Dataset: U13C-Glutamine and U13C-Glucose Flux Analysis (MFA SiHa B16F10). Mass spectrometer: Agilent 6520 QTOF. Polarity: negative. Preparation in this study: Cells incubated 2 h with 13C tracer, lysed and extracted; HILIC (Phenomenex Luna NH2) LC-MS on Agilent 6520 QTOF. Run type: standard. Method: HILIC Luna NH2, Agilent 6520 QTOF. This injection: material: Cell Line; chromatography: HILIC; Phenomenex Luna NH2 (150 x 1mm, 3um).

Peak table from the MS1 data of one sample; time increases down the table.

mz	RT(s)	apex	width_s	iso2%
351.865	1304	8.2e2	15	-
717.761	1304	7.5e2	27	-
708.779	1305	9.5e2	12	-
417.870	1305	8.9e2	32	-
562.832	1305	8.0e2	9	-
698.759	1306	8.1e2	44	-
254.906	1307	1.3e3	40	-
442.018	1307	1.0e3	20	-
839.741	1307	9.0e2	20	-
674.795	1307	8.7e2	20	-
576.823	1307	8.2e2	58	-
312.980	1307	7.7e2	7	-
491.803	1308	1.0e3	37	-
463.274	1308	9.3e2	16	-
736.761	1308	8.6e2	7	-
448.274	1308	7.5e2	13	-
159.892	1309	8.2e2	5	-
332.883	1309	7.8e2	25	-
233.047	1310	1.4e3	34	-
561.814	1310	9.5e2	56	-
674.785	1310	8.2e2	7	-
407.265	1310	8.0e2	24	-
778.772	1310	7.9e2	48	-
684.788	1311	1.1e3	58	-
318.514	1311	1.0e3	37	-
152.930	1311	8.7e2	101	-
690.765	1311	8.0e2	146	-
134.971	1314	1.5e3	114	-
338.984	1314	1.1e3	16	-
447.271	1314	1.1e3	8	-
603.814	1314	7.6e2	33	-
733.765	1315	9.3e2	32	-
422.862	1315	7.4e2	8	-
192.911	1317	1.4e3	30	-
614.784	1317	1.0e3	106	-
698.765	1317	7.4e2	10	-
654.746	1317	7.4e2	10	-
701.804	1318	1.0e3	19	-
684.795	1318	9.6e2	7	-
255.230	1318	9.4e2	8	-
